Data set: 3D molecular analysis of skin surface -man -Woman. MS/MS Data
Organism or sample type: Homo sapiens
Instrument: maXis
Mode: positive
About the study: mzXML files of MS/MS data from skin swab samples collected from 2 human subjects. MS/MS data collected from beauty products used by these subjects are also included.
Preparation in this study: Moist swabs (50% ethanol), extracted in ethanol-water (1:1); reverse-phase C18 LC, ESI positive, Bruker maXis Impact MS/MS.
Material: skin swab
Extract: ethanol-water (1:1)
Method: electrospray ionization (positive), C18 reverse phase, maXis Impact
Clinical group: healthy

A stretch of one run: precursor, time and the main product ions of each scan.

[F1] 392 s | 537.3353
111.840 <23>
189.122 <23>
193.123 <32>
199.099 <30>
263.233 <25>
267.998 <27>
340.165 <25>
353.206 <30>
354.186 <32>
358.194 <26>
363.248 <28>
372.110 <27>
399.175 <23>
421.780 <24>
427.090 <27>
480.097 <24>
513.107 <25>
517.333 <23>
535.282 <24>
535.317 <43>
535.632 <24>
537.339 <100>

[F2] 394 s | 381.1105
105.036 <48>
199.124 <39>
205.092 <46>
207.137 <28>
221.992 <26>
223.882 <41>
261.109 <33>
297.236 <24>
298.232 <38>
300.249 <33>
310.043 <9>
313.103 <28>
332.337 <5>
338.391 <26>
361.245 <26>
366.953 <11>
378.290 <11>
379.144 <33>
379.255 <27>
381.113 <100>

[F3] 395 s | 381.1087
105.033 <21>
109.062 <20>
109.106 <33>
127.084 <27>
128.138 <6>
138.058 <32>
191.002 <18>
209.035 <26>
222.960 <28>
310.032 <29>
328.062 <25>
341.220 <20>
352.185 <10>
361.275 <20>
362.244 <12>
379.152 <23>
379.251 <19>
379.278 <10>
381.107 <100>

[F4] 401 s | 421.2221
133.097 <17>
149.135 <19>
166.090 <15>
174.000 <14>
182.121 <14>
226.020 <17>
263.233 <15>
292.206 <13>
297.754 <21>
321.124 <16>
321.231 <17>
329.365 <14>
340.709 <14>
341.262 <100>
342.271 <42>
343.308 <15>
376.288 <16>
385.220 <18>
397.219 <16>
401.231 <19>
413.277 <14>
419.284 <15>

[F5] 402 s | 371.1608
77.016 <10>
149.088 <8>
177.168 <7>
242.894 <7>
260.161 <7>
263.230 <7>
275.198 <8>
285.192 <10>
314.916 <11>
328.194 <14>
329.231 <9>
330.207 <10>
346.203 <8>
347.216 <9>
350.398 <7>
351.204 <8>
368.410 <7>
368.453 <7>
369.175 <7>
369.266 <7>
369.368 <9>
371.161 <100>

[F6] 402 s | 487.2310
107.086 <10>
129.072 <9>
144.079 <12>
177.115 <10>
215.072 <10>
234.122 <11>
235.153 <12>
277.007 <10>
284.252 <10>
287.135 <11>
310.311 <19>
319.233 <12>
365.140 <13>
401.159 <13>
402.178 <10>
407.225 <11>
419.181 <24>
453.282 <10>
457.666 <10>
462.824 <11>
485.311 <10>
487.227 <100>

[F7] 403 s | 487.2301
107.053 <12>
109.062 <11>
132.068 <11>
135.085 <11>
173.085 <11>
186.105 <10>
209.119 <10>
222.975 <12>
223.975 <13>
271.968 <12>
275.201 <11>
277.003 <20>
283.269 <13>
301.202 <11>
315.181 <11>
337.253 <10>
383.312 <11>
406.170 <12>
446.313 <12>
452.397 <15>
455.178 <12>
487.230 <100>

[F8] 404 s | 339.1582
107.088 <18>
116.113 <28>
123.002 <23>
130.013 <15>
142.887 <17>
142.944 <20>
143.034 <15>
160.109 <20>
221.106 <17>
223.204 <15>
235.201 <19>
247.041 <10>
281.313 <19>
291.200 <28>
296.166 <15>
320.286 <11>
325.260 <16>
337.112 <85>
339.156 <100>

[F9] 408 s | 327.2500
93.014 <13>
119.082 <15>
135.049 <19>
151.105 <15>
161.100 <18>
210.197 <17>
231.002 <12>
235.141 <15>
249.251 <15>
267.171 <13>
285.266 <12>
285.300 <8>
303.281 <11>
307.204 <11>
311.236 <12>
322.802 <11>
324.894 <12>
324.948 <11>
325.245 <9>
325.278 <14>
325.328 <15>
327.250 <100>

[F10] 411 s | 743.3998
150.104 <38>
184.066 <31>
196.783 <34>
305.177 <29>
313.297 <29>
319.225 <29>
329.170 <29>
380.166 <29>
436.337 <31>
457.330 <31>
458.280 <35>
483.364 <100>
484.370 <49>
503.252 <34>
527.249 <34>
551.315 <28>
699.405 <30>
707.418 <34>
709.447 <42>
741.419 <30>
741.491 <31>
741.769 <28>

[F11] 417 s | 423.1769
91.881 <4>
105.030 <5>
123.112 <5>
137.101 <4>
145.113 <5>
177.101 <5>
228.754 <5>
298.200 <5>
323.252 <5>
331.151 <5>
336.186 <4>
360.076 <4>
386.294 <4>
387.250 <5>
405.308 <4>
405.740 <4>
410.183 <5>
420.279 <7>
421.036 <4>
421.245 <4>
421.288 <6>
423.177 <100>

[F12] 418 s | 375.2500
163.077 <22>
167.135 <19>
212.793 <13>
235.021 <16>
253.286 <24>
261.180 <17>
265.184 <18>
268.102 <24>
289.128 <16>
315.318 <18>
319.221 <24>
329.867 <19>
334.179 <22>
337.216 <27>
347.784 <21>
352.932 <18>
356.114 <15>
365.235 <20>
371.925 <16>
373.278 <13>
373.359 <13>
375.250 <100>

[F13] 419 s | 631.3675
132.118 <11>
135.081 <12>
203.049 <28>
223.153 <14>
303.181 <11>
319.222 <15>
323.228 <11>
348.319 <12>
359.239 <14>
387.313 <11>
439.353 <11>
446.793 <12>
463.300 <11>
475.811 <12>
483.255 <14>
546.795 <15>
551.277 <11>
584.994 <18>
595.356 <16>
612.412 <16>
629.391 <16>
631.366 <100>

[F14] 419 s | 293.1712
99.047 <37>
127.115 <29>
165.129 <27>
181.054 <29>
185.053 <31>
193.190 <23>
199.951 <9>
253.207 <4>
257.114 <22>
291.152 <17>
291.220 <16>
293.169 <100>

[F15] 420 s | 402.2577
109.106 <2>
155.097 <2>
166.090 <3>
177.107 <3>
188.103 <2>
221.139 <4>
243.155 <2>
244.847 <2>
255.105 <3>
266.271 <2>
307.176 <2>
307.678 <8>
318.190 <3>
360.697 <2>
388.105 <3>
391.259 <5>
391.767 <5>
392.264 <3>
399.311 <5>
399.756 <4>
400.309 <8>
402.258 <100>

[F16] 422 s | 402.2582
111.008 <19>
159.116 <17>
205.132 <14>
264.177 <16>
267.159 <14>
270.121 <27>
297.277 <17>
307.183 <19>
308.189 <20>
329.705 <20>
354.674 <17>
363.196 <15>
365.357 <19>
376.242 <15>
399.237 <20>
399.305 <43>
399.362 <15>
399.758 <20>
400.314 <60>
400.372 <19>
400.752 <17>
402.261 <100>

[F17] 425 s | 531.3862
100.886 <4>
164.118 <4>
170.092 <4>
197.068 <4>
247.244 <4>
321.177 <5>
325.117 <6>
343.083 <5>
364.016 <4>
423.246 <5>
424.659 <5>
431.309 <4>
436.067 <5>
459.252 <5>
495.376 <4>
497.296 <4>
501.227 <5>
516.135 <4>
529.352 <5>
529.402 <4>
529.436 <4>
531.386 <100>

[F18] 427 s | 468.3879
120.975 <9>
133.088 <13>
138.063 <11>
169.118 <11>
177.115 <25>
178.112 <10>
257.249 <12>
283.175 <25>
285.334 <10>
301.272 <17>
327.313 <10>
384.158 <9>
386.193 <9>
399.221 <10>
437.124 <10>
450.380 <11>
451.358 <100>
452.367 <12>
453.377 <15>
465.758 <11>
466.331 <10>
468.387 <19>

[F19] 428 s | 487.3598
85.110 <6>
156.100 <6>
165.043 <7>
209.090 <5>
255.054 <6>
283.883 <5>
339.245 <5>
343.138 <5>
352.313 <5>
395.230 <7>
400.199 <6>
421.262 <5>
438.394 <6>
441.228 <5>
445.334 <5>
451.255 <6>
453.278 <5>
465.182 <4>
470.368 <5>
471.359 <5>
485.279 <5>
487.359 <100>

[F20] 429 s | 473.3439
81.025 <3>
112.048 <3>
119.087 <3>
121.148 <4>
177.117 <5>
183.135 <4>
188.122 <3>
199.122 <4>
209.093 <4>
296.807 <4>
300.191 <5>
303.136 <4>
314.951 <4>
332.275 <6>
360.084 <4>
386.166 <4>
388.171 <4>
433.130 <3>
456.084 <4>
471.151 <3>
471.281 <5>
473.345 <100>

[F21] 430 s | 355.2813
131.091 <8>
142.084 <7>
156.142 <9>
158.078 <7>
172.923 <6>
226.933 <8>
251.285 <8>
293.177 <6>
310.801 <8>
313.677 <9>
314.298 <6>
315.188 <7>
316.231 <9>
317.297 <7>
331.312 <9>
337.308 <8>
340.180 <7>
348.349 <7>
353.176 <10>
353.255 <7>
353.307 <10>
355.280 <100>

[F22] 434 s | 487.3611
101.006 <4>
131.070 <4>
135.072 <4>
169.042 <4>
189.928 <4>
195.092 <5>
197.104 <4>
199.124 <4>
229.094 <4>
229.820 <4>
241.166 <4>
257.235 <4>
261.186 <4>
327.741 <4>
357.829 <4>
360.707 <4>
369.140 <4>
393.305 <7>
445.367 <6>
452.325 <4>
485.326 <7>
487.360 <100>

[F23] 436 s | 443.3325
133.083 <3>
183.017 <4>
191.079 <3>
227.140 <3>
233.273 <3>
255.228 <4>
257.152 <3>
261.196 <5>
262.965 <4>
268.331 <4>
273.145 <4>
281.240 <4>
283.239 <3>
287.199 <3>
330.257 <3>
357.291 <4>
423.380 <4>
424.240 <5>
441.175 <6>
441.219 <4>
441.326 <4>
443.334 <100>

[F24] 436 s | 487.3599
140.077 <9>
171.119 <6>
173.075 <7>
185.115 <7>
191.093 <5>
197.113 <6>
243.127 <7>
255.222 <6>
256.234 <5>
293.282 <5>
367.918 <5>
388.736 <6>
398.306 <5>
418.325 <9>
435.136 <6>
439.373 <7>
453.303 <6>
461.429 <6>
471.311 <5>
475.316 <8>
484.355 <6>
487.359 <100>

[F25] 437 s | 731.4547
107.090 <15>
147.117 <11>
155.112 <11>
194.811 <17>
221.151 <15>
233.079 <15>
276.113 <11>
279.693 <12>
283.172 <12>
284.273 <11>
332.184 <16>
350.253 <14>
391.310 <12>
419.242 <11>
426.239 <14>
462.931 <17>
600.339 <13>
683.557 <14>
721.440 <13>
728.434 <11>
729.927 <14>
731.457 <100>

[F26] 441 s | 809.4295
109.099 <32>
211.089 <24>
227.185 <28>
228.134 <31>
246.047 <25>
249.191 <29>
263.181 <31>
355.296 <25>
371.155 <26>
439.281 <24>
452.304 <28>
473.322 <26>
511.293 <28>
537.323 <25>
553.260 <25>
568.337 <35>
603.371 <27>
690.472 <33>
740.029 <28>
774.499 <25>
788.783 <26>
809.426 <100>

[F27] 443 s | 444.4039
109.062 <8>
150.096 <7>
199.979 <7>
231.732 <8>
286.785 <7>
301.105 <6>
311.294 <18>
312.304 <16>
321.241 <7>
353.273 <7>
390.988 <8>
391.082 <7>
391.972 <8>
421.486 <8>
421.703 <7>
425.332 <8>
426.366 <7>
429.508 <8>
432.939 <7>
438.239 <6>
438.381 <7>
444.404 <100>

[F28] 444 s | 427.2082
142.944 <14>
145.058 <13>
147.112 <13>
155.018 <16>
218.042 <13>
228.282 <16>
273.026 <13>
279.231 <11>
281.758 <12>
289.189 <16>
312.821 <17>
326.047 <10>
329.289 <12>
354.202 <12>
386.350 <11>
390.476 <11>
409.333 <11>
413.321 <19>
423.155 <12>
424.729 <11>
425.213 <18>
427.210 <100>

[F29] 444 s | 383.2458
107.070 <100>
113.136 <31>
122.105 <32>
124.992 <43>
145.041 <35>
164.090 <39>
171.002 <38>
194.115 <34>
263.043 <24>
273.145 <28>
303.283 <34>
304.298 <37>
312.688 <38>
324.338 <25>
329.191 <36>
340.298 <25>
350.209 <41>
364.209 <31>
381.242 <29>
381.269 <33>
381.324 <32>
381.359 <26>

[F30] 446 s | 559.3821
105.071 <17>
107.084 <24>
139.082 <25>
162.975 <20>
193.115 <23>
227.128 <17>
231.099 <16>
237.147 <22>
273.188 <16>
274.172 <23>
329.238 <16>
331.173 <20>
353.202 <20>
443.304 <20>
467.150 <21>
505.344 <18>
513.308 <17>
526.861 <24>
545.512 <23>
557.347 <19>
557.391 <16>
559.380 <100>

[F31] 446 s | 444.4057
141.070 <48>
155.080 <41>
160.134 <56>
174.968 <48>
215.140 <51>
235.247 <46>
239.143 <36>
251.181 <49>
260.008 <56>
266.170 <44>
288.198 <39>
306.705 <56>
310.320 <49>
311.293 <80>
319.176 <38>
344.744 <44>
345.246 <47>
401.283 <39>
427.313 <56>
442.336 <44>
442.755 <42>
444.405 <100>

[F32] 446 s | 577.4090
186.099 <7>
191.104 <8>
222.147 <7>
235.128 <16>
267.162 <11>
269.098 <7>
285.174 <7>
307.190 <7>
319.190 <9>
349.248 <7>
350.283 <7>
397.135 <7>
397.346 <18>
403.239 <7>
408.247 <7>
495.353 <9>
502.279 <9>
535.973 <11>
545.382 <7>
564.808 <9>
573.731 <7>
575.407 <100>

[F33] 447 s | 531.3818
127.108 <12>
233.115 <9>
262.191 <10>
280.183 <12>
303.139 <11>
305.173 <14>
314.284 <10>
321.259 <11>
336.264 <9>
390.315 <10>
427.296 <9>
436.267 <12>
484.718 <11>
495.358 <9>
508.669 <10>
515.429 <9>
524.770 <12>
528.410 <17>
528.821 <12>
529.253 <17>
529.346 <19>
531.390 <100>

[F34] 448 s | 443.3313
80.055 <4>
155.050 <3>
159.179 <3>
191.167 <3>
193.129 <4>
203.144 <3>
239.097 <3>
245.230 <3>
261.113 <4>
285.253 <3>
311.281 <4>
312.286 <3>
319.200 <3>
323.256 <4>
351.995 <4>
383.300 <3>
392.792 <3>
405.801 <4>
421.180 <4>
441.346 <3>
441.792 <4>
443.332 <100>

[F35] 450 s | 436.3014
113.051 <2>
136.987 <16>
227.059 <13>
270.949 <5>
272.221 <7>
292.114 <13>
353.805 <15>
360.299 <19>
367.162 <6>
368.246 <13>
387.775 <11>
416.361 <11>
419.335 <14>
421.350 <32>
433.299 <6>
433.382 <11>
434.315 <12>
436.307 <100>

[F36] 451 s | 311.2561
149.016 <10>
187.130 <15>
215.145 <20>
221.127 <10>
238.258 <11>
256.059 <13>
278.858 <4>
292.019 <13>
292.890 <11>
293.296 <7>
294.268 <4>
295.170 <11>
295.235 <10>
300.881 <7>
302.374 <12>
309.136 <14>
309.202 <17>
311.254 <100>

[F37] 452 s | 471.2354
105.063 <17>
116.080 <11>
128.138 <10>
197.082 <13>
232.038 <12>
249.188 <10>
271.086 <14>
275.274 <12>
304.228 <14>
305.177 <14>
319.787 <14>
361.222 <11>
368.200 <12>
391.291 <10>
411.248 <18>
445.263 <10>
452.338 <11>
461.463 <15>
468.222 <12>
469.271 <14>
469.321 <12>
471.232 <100>

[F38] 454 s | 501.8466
121.102 <38>
123.119 <35>
171.101 <31>
199.121 <43>
215.172 <38>
232.126 <35>
269.218 <38>
295.892 <31>
306.231 <32>
333.208 <30>
395.229 <41>
441.328 <50>
481.358 <35>
482.364 <32>
485.358 <44>
487.324 <49>
490.867 <45>
493.291 <41>
498.779 <33>
499.259 <34>
499.357 <91>
501.846 <100>

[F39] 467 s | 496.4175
97.106 <18>
125.061 <16>
133.086 <24>
144.065 <16>
177.109 <14>
178.115 <18>
214.912 <13>
222.144 <14>
245.131 <14>
246.150 <14>
252.122 <14>
270.310 <14>
272.119 <13>
339.120 <13>
356.881 <13>
363.283 <17>
413.325 <17>
479.393 <100>
479.469 <14>
480.397 <45>
494.567 <34>
496.420 <34>

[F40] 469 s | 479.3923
108.050 <49>
133.084 <51>
190.117 <51>
205.117 <63>
211.969 <51>
235.165 <49>
265.164 <62>
283.169 <52>
283.259 <55>
285.270 <47>
365.254 <47>
401.355 <51>
413.319 <100>
417.235 <77>
423.286 <42>
431.308 <51>
435.315 <37>
443.350 <96>
455.246 <45>
476.319 <70>
477.323 <40>

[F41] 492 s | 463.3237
133.089 <10>
144.079 <10>
145.084 <10>
152.103 <10>
210.114 <14>
212.137 <10>
221.136 <18>
232.132 <26>
254.138 <17>
313.309 <23>
340.714 <15>
351.200 <41>
351.698 <22>
352.195 <13>
377.215 <12>
419.230 <11>
452.330 <19>
452.836 <16>
460.781 <10>
461.321 <11>
461.360 <20>
463.325 <100>

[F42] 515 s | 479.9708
250.154 <6>
313.272 <5>
361.195 <7>
370.752 <7>
381.327 <5>
413.252 <12>
424.310 <5>
442.298 <6>
445.321 <7>
451.293 <7>
457.406 <7>
461.934 <7>
472.982 <14>
476.971 <7>
477.280 <7>
477.952 <7>
478.290 <7>
478.309 <6>
478.317 <10>
479.971 <100>

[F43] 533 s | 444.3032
177.088 <6>
242.922 <7>
261.187 <6>
263.291 <7>
315.216 <6>
322.755 <10>
329.202 <6>
353.310 <4>
357.204 <9>
363.192 <8>
400.916 <7>
411.349 <8>
415.083 <7>
416.280 <7>
425.373 <5>
438.231 <7>
441.320 <6>
441.809 <5>
442.265 <7>
442.416 <5>
442.663 <7>
444.303 <100>

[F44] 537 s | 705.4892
158.965 <13>
227.206 <6>
311.299 <8>
365.134 <13>
371.155 <6>
399.690 <7>
439.728 <7>
498.901 <11>
511.388 <7>
566.901 <6>
581.183 <6>
590.688 <6>
634.414 <6>
636.883 <7>
641.906 <7>
659.411 <8>
670.465 <6>
672.967 <6>
687.617 <7>
701.488 <8>
702.440 <10>
705.489 <100>

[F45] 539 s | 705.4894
119.082 <24>
237.150 <28>
252.865 <24>
279.144 <28>
320.189 <34>
362.925 <33>
398.902 <35>
430.906 <23>
432.914 <23>
451.386 <24>
503.341 <22>
504.887 <26>
536.488 <24>
548.686 <27>
661.523 <28>
674.424 <26>
684.483 <24>
684.790 <26>
702.496 <28>
703.471 <23>
703.533 <41>
705.488 <100>

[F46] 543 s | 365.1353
158.964 <23>
226.783 <7>
226.949 <16>
229.055 <3>
237.929 <6>
276.765 <10>
294.924 <7>
295.180 <7>
304.697 <4>
305.135 <8>
363.245 <7>
365.137 <100>

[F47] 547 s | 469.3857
112.846 <4>
129.002 <5>
186.819 <5>
194.772 <4>
233.148 <4>
259.975 <4>
269.767 <4>
300.908 <5>
302.311 <8>
309.283 <5>
325.744 <5>
336.099 <7>
344.773 <6>
390.460 <8>
421.694 <5>
463.848 <5>
466.313 <5>
466.354 <7>
466.535 <4>
466.819 <7>
467.360 <11>
469.388 <100>

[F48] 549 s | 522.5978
90.975 <8>
123.046 <5>
124.872 <5>
144.986 <9>
184.888 <6>
185.888 <5>
205.117 <10>
211.121 <6>
270.318 <12>
288.858 <10>
298.328 <5>
298.354 <9>
329.242 <7>
330.247 <7>
397.233 <17>
454.852 <7>
457.330 <8>
460.288 <7>
488.322 <8>
520.343 <9>
520.594 <8>
522.595 <100>

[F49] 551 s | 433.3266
158.963 <17>
226.950 <100>
228.959 <24>
257.223 <20>
265.142 <11>
275.284 <12>
323.271 <16>
339.296 <13>
346.268 <5>
362.936 <17>
368.969 <7>
392.323 <12>
392.367 <17>
409.853 <14>
414.828 <4>
426.828 <7>
429.364 <15>
431.396 <9>

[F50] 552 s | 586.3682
222.883 <22>
243.171 <15>
257.165 <19>
296.245 <20>
313.032 <16>
327.172 <19>
413.366 <17>
428.366 <20>
447.894 <15>
511.397 <26>
517.383 <21>
551.469 <15>
554.342 <15>
554.860 <19>
582.900 <74>
583.391 <38>
583.472 <16>
583.906 <81>
584.380 <41>
584.710 <19>
584.867 <33>
586.372 <100>

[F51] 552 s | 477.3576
121.006 <11>
173.135 <17>
200.940 <6>
202.951 <6>
205.111 <17>
258.220 <14>
267.158 <11>
275.254 <11>
355.255 <11>
405.176 <7>
436.358 <20>
437.344 <19>
442.717 <10>
457.296 <12>
475.216 <22>
475.323 <30>
475.390 <10>
477.354 <100>

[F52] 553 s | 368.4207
165.923 <6>
166.827 <2>
207.226 <4>
209.119 <11>
218.990 <9>
243.925 <4>
287.213 <7>
294.019 <9>
324.334 <7>
331.202 <12>
345.898 <9>
353.247 <4>
356.062 <8>
363.381 <3>
365.273 <8>
365.867 <6>
366.139 <26>
366.267 <7>
366.678 <4>
368.421 <100>

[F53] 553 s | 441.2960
207.215 <16>
215.172 <17>
279.980 <20>
303.188 <11>
303.215 <5>
339.248 <5>
344.341 <20>
364.292 <13>
371.155 <15>
406.828 <9>
408.814 <10>
418.859 <8>
427.374 <7>
435.938 <10>
439.281 <11>
439.348 <33>
439.507 <27>
441.295 <100>

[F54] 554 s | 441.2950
173.837 <2>
226.945 <13>
240.904 <6>
268.063 <12>
307.965 <4>
311.924 <8>
315.145 <13>
321.166 <13>
336.822 <13>
347.795 <7>
371.139 <11>
371.168 <29>
372.149 <7>
407.897 <17>
415.343 <15>
439.340 <12>
439.386 <13>
441.295 <100>

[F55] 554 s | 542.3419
95.089 <26>
132.996 <17>
200.951 <16>
252.277 <16>
252.871 <19>
260.001 <15>
270.117 <19>
283.183 <16>
363.939 <15>
371.086 <20>
396.842 <20>
404.935 <15>
405.809 <20>
450.131 <18>
457.070 <21>
482.813 <21>
493.309 <19>
538.898 <27>
539.370 <15>
539.428 <18>
540.345 <19>
542.345 <100>

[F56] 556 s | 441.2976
131.951 <8>
134.995 <12>
157.094 <11>
224.782 <14>
225.072 <16>
304.891 <13>
371.158 <18>
375.322 <10>
383.428 <5>
385.180 <13>
397.178 <8>
421.261 <12>
427.822 <6>
434.380 <9>
435.676 <5>
438.313 <8>
438.501 <4>
439.352 <11>
439.502 <12>
441.297 <100>

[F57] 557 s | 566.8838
105.032 <24>
158.961 <34>
188.958 <21>
226.952 <58>
291.193 <23>
294.937 <24>
295.940 <20>
316.231 <21>
321.280 <18>
362.932 <66>
413.389 <18>
430.912 <100>
498.897 <39>
525.376 <19>
532.347 <18>
532.853 <18>
537.374 <18>
550.121 <31>
560.596 <22>
563.385 <18>
564.586 <24>
564.855 <19>

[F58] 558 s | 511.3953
116.951 <14>
163.120 <21>
238.950 <11>
239.251 <12>
244.221 <14>
253.245 <11>
297.239 <13>
310.920 <12>
311.935 <12>
356.291 <13>
379.216 <15>
433.333 <12>
435.344 <11>
441.301 <11>
475.286 <14>
491.375 <11>
507.942 <19>
508.337 <12>
508.584 <18>
509.380 <12>
509.581 <12>
511.400 <100>

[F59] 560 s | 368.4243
204.238 <13>
207.889 <15>
260.968 <3>
270.824 <10>
301.223 <13>
324.926 <5>
355.799 <9>
365.700 <5>
366.136 <32>
366.187 <11>
366.404 <13>
368.424 <100>

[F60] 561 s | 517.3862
137.094 <18>
184.893 <18>
226.949 <16>
227.960 <12>
233.116 <35>
242.907 <14>
243.942 <26>
393.085 <27>
396.003 <8>
416.330 <19>
419.239 <25>
421.892 <16>
443.305 <14>
463.185 <24>
475.278 <23>
499.812 <19>
514.414 <21>
514.807 <21>
515.322 <21>
515.380 <21>
517.385 <100>

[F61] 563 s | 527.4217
147.098 <8>
184.888 <6>
240.901 <9>
336.877 <5>
353.307 <9>
368.682 <6>
370.454 <6>
414.289 <6>
420.939 <5>
457.292 <10>
486.499 <6>
523.609 <7>
524.087 <7>
524.354 <24>
524.368 <8>
524.382 <17>
524.619 <15>
524.860 <14>
525.402 <19>
525.848 <10>
525.890 <10>
527.428 <100>

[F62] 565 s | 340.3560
124.168 <21>
177.046 <30>
184.882 <13>
217.070 <15>
226.214 <18>
230.065 <32>
240.231 <20>
241.232 <26>
255.165 <25>
277.759 <21>
307.186 <7>
313.998 <17>
322.302 <5>
338.108 <59>
338.234 <26>
338.336 <19>
340.358 <100>

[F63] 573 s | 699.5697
158.963 <17>
160.883 <18>
226.951 <24>
233.191 <16>
278.231 <18>
311.293 <51>
351.200 <18>
362.926 <32>
378.240 <16>
430.915 <52>
498.904 <25>
525.413 <18>
615.428 <17>
664.706 <26>
669.935 <16>
678.908 <17>
696.435 <29>
696.652 <92>
697.533 <16>
697.593 <17>
697.661 <44>
699.566 <100>
